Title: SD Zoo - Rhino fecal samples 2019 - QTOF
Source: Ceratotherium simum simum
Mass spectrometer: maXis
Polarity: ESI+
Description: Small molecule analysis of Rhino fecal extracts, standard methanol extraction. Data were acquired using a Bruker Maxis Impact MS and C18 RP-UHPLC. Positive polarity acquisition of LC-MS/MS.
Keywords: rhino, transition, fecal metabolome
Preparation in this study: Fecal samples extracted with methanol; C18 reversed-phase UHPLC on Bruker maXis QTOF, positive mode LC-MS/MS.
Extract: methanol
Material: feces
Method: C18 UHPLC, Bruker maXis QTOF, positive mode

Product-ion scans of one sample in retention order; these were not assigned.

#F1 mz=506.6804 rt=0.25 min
468.714,17
450.717,59
386.719,14
374.139,14
370.752,18
350.809,29
348.941,15
332.922,14
330.772,20
316.800,16
314.801,29
312.842,27
312.812,23
310.819,28
294.831,15
292.817,56
247.109,16
216.839,22
214.843,244
212.846,1000
198.870,35
196.877,133
180.900,16
176.895,57
174.895,210
172.908,15
158.924,28
114.893,21

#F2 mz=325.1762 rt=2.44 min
325.175,506
323.192,65
280.164,52
279.049,67
265.081,51
247.069,46
242.062,42
237.119,48
225.124,113
223.051,79
219.083,68
208.118,42
208.093,52
207.113,1000
194.077,42
189.104,172
184.081,42
173.069,61
146.057,43
138.092,51
134.096,42
126.094,43
124.079,61
110.073,42
107.061,70
83.049,62

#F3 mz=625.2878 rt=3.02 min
623.032,273
622.029,1000
558.021,39
541.008,25
540.007,132
478.995,11
477.988,64
475.993,36
455.985,38
415.973,22
413.977,20
393.971,27
351.960,20
331.954,19
291.936,11
287.948,10
287.138,54
269.938,14
182.082,21
164.071,14
148.077,34
140.071,18
125.991,12

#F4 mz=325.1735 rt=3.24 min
323.193,36
279.170,41
265.106,26
263.073,49
235.076,23
233.171,23
223.152,25
222.109,24
220.135,31
219.086,33
207.080,24
190.124,24
183.087,37
182.082,112
166.076,22
165.073,70
164.071,1000
163.074,25
137.080,43
136.076,467
133.100,21
126.092,25
124.076,126
123.081,20
123.043,31
122.096,20
121.067,24
101.063,25

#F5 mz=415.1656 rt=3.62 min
413.260,145
412.265,61
395.227,42
352.080,45
325.050,41
293.088,40
264.084,65
263.082,913
252.160,42
247.134,41
246.074,101
245.071,1000
233.153,46
233.080,58
230.084,42
228.063,45
227.059,895
217.052,42
209.048,155
207.057,47
198.109,49
189.040,117
171.033,50
149.061,52
123.041,65
109.102,41
95.087,63
84.079,60

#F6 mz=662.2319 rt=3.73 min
314.110,20
313.108,107
297.103,26
296.101,195
295.097,1000
285.113,26
277.087,19
268.106,44
267.102,221
253.087,27
249.092,33
225.092,18

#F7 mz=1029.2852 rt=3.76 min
1026.358,31
703.338,24
701.176,118
700.180,464
699.175,910
517.190,37
415.167,29
405.090,25
389.079,63
388.077,183
387.076,1000
384.146,23
370.066,51
369.065,352
353.098,37
343.096,22
327.083,31
313.109,30

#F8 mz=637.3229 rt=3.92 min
637.323,389
513.240,38
512.239,134
492.180,18
470.263,80
469.257,192
401.179,24
383.173,24
379.136,25
369.228,57
367.206,24
346.177,32
345.177,206
344.174,1000
343.166,317
333.064,66
326.200,18
325.196,28
325.164,39
311.088,18
306.153,30
305.146,54
303.137,21
288.143,22
287.139,84
285.161,18
285.121,24
271.147,22

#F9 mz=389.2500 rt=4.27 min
389.250,1000
387.220,40
315.199,46
307.156,54
290.207,49
281.074,42
275.201,41
219.145,38
151.111,40
151.072,42
147.080,40
146.102,43
136.119,46
121.101,100
119.085,46
109.065,41
105.072,55
95.086,43
93.071,44

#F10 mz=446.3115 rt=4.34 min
446.310,226
428.293,64
404.290,66
333.211,43
332.207,162
314.197,59
293.213,53
275.198,60
260.186,179
242.175,53
239.105,49
212.160,44
193.123,44
189.041,46
161.102,130
160.098,1000
156.082,46
147.119,53
145.106,46
142.086,282
137.046,69
136.061,160
133.065,42
123.082,51
119.090,50
118.087,97
107.049,53
101.058,59

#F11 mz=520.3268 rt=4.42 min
520.327,1000
518.305,49
517.276,51
517.235,31
503.269,30
420.281,50
403.246,32
402.272,38
379.217,42
369.211,28
349.202,30
335.160,30
307.203,34
307.151,47
307.095,46
297.118,36
291.117,63
255.091,34
232.131,28
189.089,32
173.138,31
156.079,39
154.090,44
130.087,40
121.067,31
107.086,41

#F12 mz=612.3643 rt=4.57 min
612.364,918
610.350,120
610.293,65
609.361,114
609.308,93
609.232,83
595.347,63
489.285,82
488.284,172
487.283,1000
486.271,71
484.276,98
385.191,69
383.159,62
367.207,79
351.212,128
351.185,72
349.195,106
339.146,66
323.148,93
311.148,67
311.105,63
303.161,80
283.101,69
269.118,87
267.120,61
159.115,69
147.118,74

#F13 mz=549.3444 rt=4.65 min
549.344,293
547.354,17
547.295,14
547.229,13
546.337,10
426.273,65
425.267,181
424.259,106
302.190,23
301.187,241
301.148,11
300.184,1000
299.176,503
285.160,21
271.146,15
241.172,10
227.155,28
130.087,11

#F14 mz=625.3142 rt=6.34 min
623.034,239
622.029,1000
558.017,41
541.008,23
540.005,138
477.991,45
475.993,36
457.996,11
455.987,27
415.970,20
413.979,23
393.974,36
351.959,11
331.953,20
329.959,10

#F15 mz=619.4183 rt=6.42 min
559.017,34
558.014,310
541.012,64
540.007,1000
496.002,30
478.989,39
477.989,320
475.992,180
457.982,38
455.987,211
415.975,151
413.976,152
395.969,58
393.971,193
353.960,50
352.942,37
351.960,68
349.967,61
333.959,53
331.953,93
329.958,52
291.939,55
290.930,52
289.944,59
287.947,29
168.004,34
137.059,39
125.992,38

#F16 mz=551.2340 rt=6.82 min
551.231,1000
549.326,92
533.354,39
533.280,45
523.239,88
511.279,45
507.240,54
498.366,39
492.230,50
479.255,71
449.226,40
447.236,45
421.237,44
309.175,40
255.114,42

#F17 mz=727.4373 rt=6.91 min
727.435,1000
725.506,25
724.422,43
495.259,19
292.159,19
287.154,25
273.115,21
247.205,46
221.138,20
197.079,24
193.083,26
165.089,21
144.078,21
133.086,31
123.039,26
121.066,27

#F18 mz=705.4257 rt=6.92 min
705.423,1000
703.442,29
703.385,19
702.402,18
507.277,19
295.153,18
291.236,24
247.205,32
188.107,20
165.090,17
155.105,21
133.088,51
124.078,21
93.069,20

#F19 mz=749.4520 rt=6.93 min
749.448,1000
291.229,29
181.084,44
155.099,28
147.080,35
133.086,36
121.065,27

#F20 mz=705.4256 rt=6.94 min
705.422,1000
703.361,22
702.417,23
667.415,19
369.157,19
291.230,22
239.094,19
221.108,18
177.110,21
155.104,21
147.046,19
144.077,19
137.058,34
133.086,68
121.064,22
102.066,22
89.060,51

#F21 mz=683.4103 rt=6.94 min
683.410,1000
681.411,38
681.364,22
680.407,27
507.291,22
495.255,26
421.235,25
409.197,22
291.234,22
247.205,31
197.078,26
193.086,24
155.101,23
150.100,22
133.088,21
121.065,34
89.059,28

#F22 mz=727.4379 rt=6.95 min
727.435,1000
724.427,42
683.904,39
683.405,90
394.206,41
339.143,37
291.233,42
181.081,55
137.056,37
133.088,42
89.063,41

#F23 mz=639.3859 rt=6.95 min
639.382,1000
637.443,52
636.438,32
596.867,28
596.357,43
369.178,25
341.216,25
341.161,25
293.214,40
210.119,25
207.098,30
123.041,30

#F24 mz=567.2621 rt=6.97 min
567.260,531
565.246,1000
549.247,19
539.262,39
538.221,17
537.264,21
524.271,20
523.267,64
521.255,17
506.231,31
495.276,15
493.256,19
493.218,10
492.219,12
479.203,23
467.249,11

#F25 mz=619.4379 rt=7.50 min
619.440,1000
559.024,32
558.019,240
541.011,52
540.006,628
477.990,208
475.997,148
457.986,37
455.987,104
415.972,55
413.980,103
395.966,46
393.973,125
373.968,30
354.937,40
353.960,60
351.962,39
349.966,29
331.959,65
329.961,36
292.921,38
291.937,40
290.925,30
289.942,55
288.934,27
269.936,35
247.933,28
125.992,26

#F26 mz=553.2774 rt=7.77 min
553.283,791
551.635,37
551.358,46
551.265,1000
550.637,38
550.254,78
536.251,55
535.271,117
534.260,30
533.261,40
525.298,49
524.273,52
523.269,160
522.252,47
495.283,47
493.254,31
479.250,62
478.241,62
463.247,68
463.215,47
351.175,38
309.130,34
251.120,40
237.110,30
123.080,31
123.043,49
109.064,33
93.068,33

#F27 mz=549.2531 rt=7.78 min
549.249,638
535.280,123
524.277,257
523.273,1000
522.246,85
521.247,136
509.275,108
496.287,117
495.280,272
493.267,85
479.297,89
478.227,311
463.217,99
451.247,127
449.233,194
423.259,99
376.184,110
375.173,231
335.180,99
319.115,117
309.132,90
181.085,107
164.916,91
139.074,108
123.041,224

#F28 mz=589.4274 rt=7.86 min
589.430,1000
295.146,26
283.129,25
209.078,26
195.096,46
181.086,27
123.040,33

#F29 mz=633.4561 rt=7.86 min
633.456,1000
631.442,166
631.252,81
354.232,61
295.119,81
195.102,113
151.073,72
97.064,55

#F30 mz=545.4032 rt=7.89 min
545.401,1000
543.399,29
543.321,31
236.051,25
209.079,32
197.076,56
123.040,32
